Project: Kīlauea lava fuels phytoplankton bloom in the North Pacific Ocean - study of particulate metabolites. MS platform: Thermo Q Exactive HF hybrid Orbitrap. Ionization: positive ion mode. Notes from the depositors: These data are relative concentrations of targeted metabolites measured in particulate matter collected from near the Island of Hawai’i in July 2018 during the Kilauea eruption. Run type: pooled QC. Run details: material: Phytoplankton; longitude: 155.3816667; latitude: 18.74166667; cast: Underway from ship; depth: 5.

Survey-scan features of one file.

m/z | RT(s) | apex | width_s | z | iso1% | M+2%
123.5507 | 296 | 3.5e4 | 11 | - | - | -
183.1112 | 296 | 1.0e5 | 2 | - | - | -
157.0858 | 296 | 4.4e4 | 4 | - | - | -
99.0140 | 296 | 3.6e4 | 2 | - | - | -
111.0206 | 297 | 5.0e5 | 3 | - | - | -
98.9846 | 297 | 6.3e4 | 11 | - | - | -
307.0874 | 297 | 6.0e4 | 4 | - | - | -
318.1812 | 297 | 4.4e4 | 3 | - | - | -
130.5414 | 297 | 4.2e4 | 3 | - | - | -
152.0957 | 297 | 3.5e4 | 3 | - | - | -
122.0889 | 297 | 1.3e5 | 4 | - | - | -
317.0745 | 297 | 1.1e5 | 3 | - | - | -
163.5791 | 297 | 1.0e5 | 3 | - | - | -
198.1286 | 297 | 7.5e4 | 4 | - | - | -
292.0920 | 297 | 6.5e4 | 4 | - | - | -
222.5970 | 297 | 5.8e4 | 10 | - | - | -
220.5888 | 297 | 5.4e4 | 2 | - | - | -
441.1757 | 297 | 5.3e4 | 3 | - | - | -
266.0611 | 297 | 5.2e4 | 4 | - | - | -
203.0840 | 297 | 5.1e4 | 3 | - | - | -
283.0649 | 297 | 4.7e4 | 3 | - | - | -
310.1027 | 297 | 4.5e4 | 4 | - | - | -
137.1122 | 297 | 4.4e4 | 4 | - | - | -
380.0047 | 297 | 3.8e4 | 4 | - | - | -
280.0746 | 297 | 3.7e4 | 3 | - | - | -
285.1245 | 297 | 3.4e4 | 3 | - | - | -
182.1055 | 297 | 8.8e5 | 3 | 1 | 18 | -
265.0544 | 297 | 4.0e5 | 4 | 1 | 9 | -
296.0522 | 297 | 2.2e5 | 4 | 1 | 13 | 34
160.0599 | 297 | 2.1e5 | 4 | 2 | 14 | -
172.0694 | 297 | 1.4e5 | 3 | 2 | 20 | -
440.1704 | 297 | 1.1e5 | 3 | - | - | -
237.0826 | 297 | 5.7e4 | 4 | - | - | -
380.0249 | 297 | 4.9e4 | 4 | - | - | -
300.0957 | 297 | 4.7e4 | 3 | - | - | -
281.0268 | 297 | 4.2e4 | 3 | - | - | -
123.0967 | 297 | 3.9e4 | 4 | - | - | -
175.1168 | 297 | 3.7e4 | 3 | - | - | -
483.0962 | 297 | 3.4e4 | 3 | - | - | -
306.0810 | 298 | 5.8e5 | 3 | 1 | 9 | -
301.1021 | 298 | 2.3e5 | 4 | 1 | 12 | -
342.1287 | 298 | 1.2e5 | 4 | - | - | -
277.0558 | 298 | 7.8e4 | 3 | - | - | -
333.1187 | 298 | 7.4e4 | 3 | - | - | -
113.1076 | 298 | 6.4e4 | 220 | - | - | -
111.5380 | 298 | 4.8e4 | 8 | - | - | -
399.1436 | 298 | 4.7e4 | 3 | - | - | -
305.1069 | 298 | 4.4e4 | 4 | - | - | -
328.0630 | 298 | 4.2e4 | 4 | - | - | -
139.5466 | 298 | 3.7e4 | 4 | - | - | -
283.0972 | 298 | 3.3e4 | 3 | - | - | -
132.0778 | 298 | 7.8e4 | 4 | - | - | -
171.0648 | 298 | 7.8e4 | 4 | - | - | -
226.1599 | 298 | 4.8e4 | 4 | - | - | -
150.0852 | 298 | 3.8e4 | 4 | - | - | -
151.0914 | 298 | 2.5e5 | 3 | 1 | 11 | -
151.5563 | 298 | 1.5e5 | 3 | - | - | -
150.5515 | 298 | 9.8e4 | 3 | - | - | -
390.0334 | 298 | 6.3e4 | 4 | - | - | -
183.1063 | 298 | 5.3e4 | 3 | - | - | -
358.0428 | 298 | 5.1e4 | 4 | - | - | -
179.0895 | 299 | 4.3e4 | 4 | - | - | -
318.0342 | 299 | 3.8e4 | 4 | - | - | -
99.0139 | 299 | 3.5e4 | 4 | - | - | -
111.5221 | 299 | 5.2e4 | 7 | - | - | -
305.0747 | 299 | 3.8e4 | 3 | - | - | -
188.5634 | 299 | 2.6e5 | 6 | - | - | -
123.0458 | 299 | 6.6e4 | 4 | - | - | -
171.1492 | 300 | 4.5e5 | 209 | - | - | -
167.5484 | 300 | 8.7e4 | 5 | - | - | -
111.5220 | 300 | 4.7e4 | 2 | - | - | -
111.0206 | 301 | 4.8e5 | 3 | - | - | -
278.0272 | 301 | 3.1e5 | 62 | 1 | 11 | -
313.1547 | 301 | 1.5e5 | 3 | 1 | 20 | -
214.9004 | 301 | 3.5e4 | 11 | - | - | -
608.3854 | 301 | 7.8e4 | 4 | 1 | 39 | -
274.0896 | 301 | 5.2e4 | 10 | - | - | -
228.2323 | 301 | 3.4e4 | 28 | - | - | -
199.0536 | 301 | 3.3e4 | 6 | - | - | -
102.0420 | 301 | 4.6e4 | 18 | - | - | -
230.0846 | 301 | 3.8e4 | 26 | - | - | -
169.9773 | 302 | 5.8e5 | 506 | - | - | -
111.5217 | 302 | 4.1e4 | 2 | - | - | -
172.9962 | 302 | 3.8e4 | 4 | - | - | -
111.0206 | 302 | 5.5e5 | 2 | - | - | -
368.1606 | 303 | 9.5e4 | 3 | - | - | -
111.5380 | 303 | 4.6e4 | 7 | - | - | -
245.0955 | 303 | 3.5e4 | 24 | - | - | -
123.0458 | 303 | 1.0e5 | 5 | - | - | -
415.2914 | 303 | 3.6e4 | 4 | - | - | -
99.0139 | 303 | 3.4e4 | 2 | - | - | -
222.1125 | 304 | 1.6e5 | 842 | 1 | 14 | -
534.3090 | 304 | 1.0e5 | 2 | 2 | 43 | -
157.0857 | 304 | 3.5e4 | 3 | - | - | -
222.5976 | 305 | 5.8e4 | 4 | - | - | -
221.1567 | 305 | 4.1e4 | 22 | - | - | -
99.0140 | 305 | 3.8e4 | 2 | - | - | -
162.9982 | 305 | 3.5e4 | 58 | - | - | -
231.9709 | 305 | 3.3e4 | 44 | - | - | -
158.0029 | 305 | 7.3e5 | 15 | - | - | -
216.0964 | 305 | 1.2e5 | 67 | - | - | -
293.9994 | 305 | 6.2e4 | 26 | - | - | -
167.5485 | 306 | 8.5e4 | 25 | - | - | -
296.9707 | 306 | 1.1e5 | 242 | - | - | -
188.5635 | 306 | 2.4e5 | 6 | - | - | -
156.9906 | 306 | 2.3e5 | 4 | - | - | -
190.0582 | 306 | 4.7e4 | 15 | - | - | -
312.9430 | 306 | 3.9e4 | 50 | - | - | -
213.2832 | 306 | 3.4e4 | 11 | - | - | -
157.0859 | 307 | 3.6e4 | 3 | - | - | -
95.0496 | 307 | 8.9e5 | 4 | - | - | -
99.0141 | 308 | 4.1e4 | 7 | - | - | -
245.1384 | 308 | 9.0e4 | 3 | - | - | -
227.1278 | 308 | 5.2e4 | 3 | - | - | -
123.0458 | 309 | 9.2e4 | 4 | - | - | -
158.0029 | 309 | 7.1e5 | 4 | - | - | -
193.9737 | 309 | 3.4e4 | 117 | - | - | -
195.0814 | 309 | 2.2e5 | 5 | 1 | 12 | -
340.0720 | 309 | 3.4e4 | 41 | - | - | -
95.0497 | 310 | 7.8e5 | 3 | - | - | -
156.9907 | 310 | 2.1e5 | 2 | - | - | -
268.0858 | 310 | 5.7e4 | 3 | - | - | -
309.1123 | 310 | 4.8e4 | 3 | - | - | -
171.1014 | 310 | 4.2e4 | 3 | - | - | -
189.1122 | 310 | 3.7e4 | 2 | - | - | -
155.0597 | 310 | 4.7e4 | 3 | - | - | -
175.5731 | 310 | 3.9e4 | 3 | - | - | -
172.9963 | 311 | 4.1e4 | 8 | - | - | -
111.0206 | 312 | 5.2e5 | 6 | - | - | -
156.9907 | 312 | 2.5e5 | 4 | - | - | -
318.1814 | 312 | 7.9e4 | 3 | - | - | -
102.0414 | 312 | 5.1e4 | 7 | - | - | -
652.4117 | 312 | 3.7e4 | 10 | - | - | -
157.0859 | 312 | 3.4e4 | 3 | - | - | -
123.0458 | 313 | 9.0e4 | 2 | - | - | -
188.5635 | 313 | 1.9e5 | 2 | - | - | -
102.0276 | 313 | 6.4e4 | 4 | - | - | -
327.0102 | 313 | 5.5e4 | 3 | - | - | -
95.0497 | 314 | 6.9e5 | 4 | - | - | -
120.0238 | 314 | 2.9e5 | 4 | - | - | -
156.9907 | 314 | 2.1e5 | 2 | - | - | -
99.0140 | 314 | 4.0e4 | 5 | - | - | -
213.9830 | 315 | 3.6e5 | 76 | - | - | -
188.5635 | 315 | 2.2e5 | 4 | - | - | -
157.0860 | 315 | 3.3e4 | 14 | - | - | -
111.5222 | 315 | 5.4e4 | 8 | - | - | -
156.9907 | 317 | 2.4e5 | 6 | - | - | -
111.5381 | 317 | 4.9e4 | 8 | - | - | -
95.0497 | 317 | 6.7e5 | 3 | - | - | -
418.1763 | 317 | 3.4e4 | 3 | - | - | -
111.0206 | 318 | 5.5e5 | 5 | - | - | -
113.0171 | 318 | 4.5e4 | 11 | - | - | -
172.9961 | 318 | 3.3e4 | 4 | - | - | -
99.0140 | 318 | 4.3e4 | 2 | - | - | -
123.0459 | 319 | 1.1e5 | 7 | - | - | -
433.2482 | 319 | 4.3e4 | 3 | - | - | -
202.1437 | 319 | 6.0e4 | 3 | - | - | -
184.1333 | 319 | 6.8e4 | 3 | - | - | -
158.0029 | 320 | 7.1e5 | 12 | - | - | -
150.0852 | 321 | 2.4e5 | 3 | - | - | -
188.5634 | 321 | 1.9e5 | 3 | 2 | 12 | -
111.0206 | 321 | 5.0e5 | 3 | - | - | -
149.0598 | 321 | 1.9e5 | 3 | 1 | 11 | -
233.0785 | 321 | 8.4e4 | 3 | - | - | -
211.0965 | 321 | 5.9e4 | 3 | - | - | -
222.5973 | 322 | 5.2e4 | 6 | - | - | -
111.0206 | 322 | 5.2e5 | 2 | - | - | -
111.5215 | 322 | 3.9e4 | 4 | - | - | -
156.9907 | 323 | 2.2e5 | 2 | - | - | -
102.0274 | 323 | 4.9e4 | 9 | - | - | -
190.9794 | 323 | 4.6e4 | 54 | - | - | -
169.0088 | 323 | 5.6e4 | 113 | - | - | -
94.5460 | 324 | 1.1e5 | 28 | - | - | -
123.0458 | 324 | 9.8e4 | 5 | - | - | -
317.1497 | 324 | 6.0e4 | 3 | - | - | -
463.2298 | 325 | 7.4e4 | 2 | 1 | 48 | -
99.0140 | 325 | 3.6e4 | 5 | - | - | -
156.9907 | 325 | 2.2e5 | 6 | - | - | -
111.0206 | 326 | 5.2e5 | 3 | - | - | -
151.0915 | 326 | 9.5e4 | 4 | - | - | -
318.1813 | 326 | 6.1e4 | 3 | - | - | -
221.1568 | 326 | 3.9e4 | 37 | - | - | -
181.0902 | 326 | 3.7e4 | 10 | - | - | -
95.0496 | 326 | 6.9e5 | 7 | - | - | -
94.5465 | 326 | 1.1e5 | 5 | - | - | -
188.5634 | 326 | 2.5e5 | 6 | - | - | -
172.9957 | 326 | 3.4e4 | 5 | - | - | -
147.0663 | 327 | 3.8e4 | 4 | - | - | -
123.0458 | 327 | 1.0e5 | 8 | - | - | -
541.3168 | 327 | 4.5e4 | 2 | 2 | 55 | -
119.0858 | 327 | 3.3e4 | 17 | - | - | -
157.0859 | 327 | 3.5e4 | 5 | - | - | -
158.0029 | 328 | 7.5e5 | 11 | - | - | -
111.0206 | 328 | 5.4e5 | 2 | - | - | -
167.5484 | 328 | 8.3e4 | 17 | - | - | -
102.0917 | 328 | 7.9e4 | 8 | - | - | -
95.0496 | 329 | 7.4e5 | 7 | - | - | -
102.0275 | 329 | 6.8e4 | 13 | - | - | -
363.2280 | 329 | 4.0e4 | 2 | - | - | -
173.9589 | 329 | 3.7e4 | 14 | - | - | -
